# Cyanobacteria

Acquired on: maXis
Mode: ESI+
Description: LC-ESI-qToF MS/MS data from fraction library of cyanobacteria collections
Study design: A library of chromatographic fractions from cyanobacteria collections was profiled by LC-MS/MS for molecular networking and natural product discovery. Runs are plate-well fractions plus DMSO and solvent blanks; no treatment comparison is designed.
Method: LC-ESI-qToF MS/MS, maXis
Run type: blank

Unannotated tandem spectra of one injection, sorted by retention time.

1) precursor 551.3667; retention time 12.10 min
major: [122.096, 130.173, 158.964, 254.286, 270.249, 282.316, 305.095, 336.349, 425.209, 441.306, 464.514, 467.198, 481.259, 487.226, 548.396]
moderate: [149.129, 166.945, 377.947]

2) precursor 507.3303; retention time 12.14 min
major: [438.234, 505.514, 507.325]
moderate: [256.264, 316.136, 316.794, 372.166, 381.184, 391.818, 431.259, 437.236, 439.168, 442.299, 449.298, 504.911, 505.259, 505.309, 505.351]

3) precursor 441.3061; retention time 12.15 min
major: [226.945, 227.197, 275.083, 290.147, 299.158, 311.155, 318.241, 352.144, 371.168, 372.168, 373.211, 398.242, 402.331, 438.241, 439.059, 439.180, 439.248]

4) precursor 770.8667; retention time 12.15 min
major: [158.964, 226.951, 362.927, 430.913, 498.901, 634.876, 768.649]
moderate: [174.146, 228.946, 256.967, 294.937, 391.239, 436.939, 586.432, 635.887, 702.863, 704.631, 767.658]

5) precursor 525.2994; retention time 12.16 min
major: [522.593, 523.600]
moderate: [163.072, 216.918, 226.951, 261.134, 270.312, 283.260, 323.048, 372.385, 455.328, 459.129, 507.140, 522.337, 522.465, 523.275, 523.319, 523.439]

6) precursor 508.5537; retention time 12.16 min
major: [199.104, 256.264, 284.292, 288.147, 297.334, 299.314, 315.149, 372.976, 431.242, 437.222, 441.205, 441.295, 450.496, 459.790, 469.328, 471.842, 489.306, 505.516]

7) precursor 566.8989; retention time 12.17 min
major: [158.964, 226.953, 282.314, 362.925, 430.910]
moderate: [80.937, 129.989, 248.100, 261.131, 294.935, 467.525, 492.542, 498.903, 510.573, 533.352, 565.285, 565.324, 565.357]

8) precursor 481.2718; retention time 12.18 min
major: [140.145, 161.013, 174.018, 210.051, 218.919, 221.148, 265.082, 293.210, 294.103, 346.035, 379.221, 441.297, 442.319, 478.354, 479.316]
moderate: [175.035, 317.209, 478.458]

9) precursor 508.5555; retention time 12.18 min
major: [132.987, 143.056, 158.969, 184.891, 210.117, 216.936, 243.932, 256.262, 284.296, 285.122, 298.361, 326.343, 354.827, 371.162, 376.942, 437.239, 439.256, 441.294]

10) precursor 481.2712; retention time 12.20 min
major: [98.111, 140.145, 170.120, 171.064, 174.125, 226.952, 265.056, 305.178, 344.139, 394.039, 413.335, 417.151, 420.234, 441.292, 442.304, 443.353, 479.246, 479.281]

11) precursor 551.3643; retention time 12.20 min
major: [104.990, 155.071, 156.081, 226.949, 254.288, 282.353, 296.333, 302.940, 331.168, 371.157, 402.259, 481.264, 487.125, 508.541, 509.543, 549.338, 549.579, 549.616]

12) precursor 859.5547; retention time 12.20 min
major: [226.876, 226.952, 243.950, 251.197, 315.103, 352.896, 362.930, 433.332, 441.296, 469.925, 498.892, 516.749, 583.874, 651.849, 790.638, 826.554, 856.665, 857.691]

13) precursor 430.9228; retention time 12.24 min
major: [226.950]
moderate: [127.141, 158.964, 159.969, 179.060, 189.049, 228.956, 240.964, 261.231, 294.937, 311.287, 312.301, 362.923, 428.235, 428.298, 428.363, 429.261, 429.319]

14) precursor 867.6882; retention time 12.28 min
major: [592.268, 593.276]
moderate: [533.255, 534.256, 594.278]
minor: [519.242, 565.278, 595.282]

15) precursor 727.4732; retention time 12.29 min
major: [158.964, 216.927, 226.946, 252.878, 265.962, 284.937, 295.193, 311.265, 333.200, 386.836, 455.393, 499.346, 583.871, 658.352, 684.435, 685.436, 686.435, 690.472]

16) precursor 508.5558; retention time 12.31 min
major: [226.954, 256.260, 257.269, 284.292, 285.306, 304.987, 310.886, 340.377, 426.142, 441.298, 443.982, 471.098, 501.692, 505.527, 506.537]
moderate: [171.093, 177.108, 270.316]

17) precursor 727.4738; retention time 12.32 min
major: [200.956, 226.950, 245.109, 256.964, 270.976, 305.140, 383.925, 389.156, 407.208, 441.306, 451.998, 476.371, 511.439, 626.383, 685.428, 686.449, 723.885, 725.636]

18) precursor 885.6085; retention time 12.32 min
major: [226.951, 362.925, 533.258, 534.255, 592.259, 606.287, 607.293, 608.298, 609.273]
moderate: [238.948, 273.195, 447.389, 493.024, 547.271, 548.271, 549.085, 549.263, 608.261]

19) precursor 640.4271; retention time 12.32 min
major: [130.155, 136.114, 226.953, 232.975, 243.945, 295.094, 300.965, 311.289, 345.111, 362.931, 377.189, 437.235, 438.176, 481.266, 504.960, 570.300, 638.578, 638.675]

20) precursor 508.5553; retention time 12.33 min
major: [256.261, 284.295, 441.293]
moderate: [159.094, 226.949, 257.268, 271.169, 301.909, 306.898, 326.333, 336.813, 340.359, 389.034, 437.239, 444.221, 472.755, 505.529, 506.545]

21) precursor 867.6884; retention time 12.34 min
major: [533.255, 592.267, 593.275]
moderate: [534.257, 594.279]
minor: [226.953, 459.219, 492.253, 565.278, 575.264, 595.280]

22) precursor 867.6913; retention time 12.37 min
major: [592.267, 593.275]
moderate: [533.254, 534.257, 594.279]
minor: [226.949, 459.215, 460.221, 565.283, 595.279, 799.669, 867.694]

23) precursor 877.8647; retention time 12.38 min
major: [226.952, 593.268, 594.271, 595.280, 596.281, 873.578, 874.575, 875.577]
moderate: [158.962, 325.062, 505.211, 534.257, 535.261, 536.264, 568.304, 605.898, 826.829, 875.700]

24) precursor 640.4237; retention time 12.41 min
major: [160.965, 225.042, 226.951, 247.091, 255.231, 283.266, 362.914, 369.028, 417.029, 436.919, 473.110, 492.291, 575.557, 606.887, 637.911, 638.318, 638.398, 638.670]

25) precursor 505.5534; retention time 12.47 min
major: [115.141, 161.971, 226.946, 232.070, 243.119, 256.264, 257.261, 270.305, 284.293, 381.194, 437.226, 439.181, 439.243, 458.294, 461.008, 502.296, 503.279, 505.551]

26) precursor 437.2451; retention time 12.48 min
major: [165.017, 166.981, 208.991, 232.125, 252.875, 300.896, 301.978, 321.152, 322.887, 336.119, 371.165, 373.165, 384.202, 406.221, 422.906, 434.284, 435.217, 435.283]

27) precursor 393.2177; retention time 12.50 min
major: [120.988, 149.022, 185.831, 195.136, 226.953, 227.026, 256.968, 325.138, 359.759, 377.185, 390.267, 391.119, 391.259]

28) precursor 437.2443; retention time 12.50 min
major: [140.150, 181.141, 188.986, 218.922, 226.960, 232.984, 243.948, 252.875, 265.961, 280.160, 299.197, 300.972, 367.238, 371.166, 374.277, 374.966, 434.300, 435.219]

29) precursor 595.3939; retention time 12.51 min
major: [155.071, 200.102, 216.146, 226.950, 234.971, 265.966, 282.320, 294.943, 320.949, 422.878, 456.842, 460.875, 492.558, 525.284, 526.294, 526.392, 550.610, 592.825]

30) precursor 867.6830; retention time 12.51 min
major: [226.952, 533.253, 592.270, 593.276, 594.278]
moderate: [320.858, 362.927, 430.910, 460.223, 520.244, 523.465, 534.256, 566.887, 595.279, 799.663]
minor: [459.210, 634.880, 865.695]
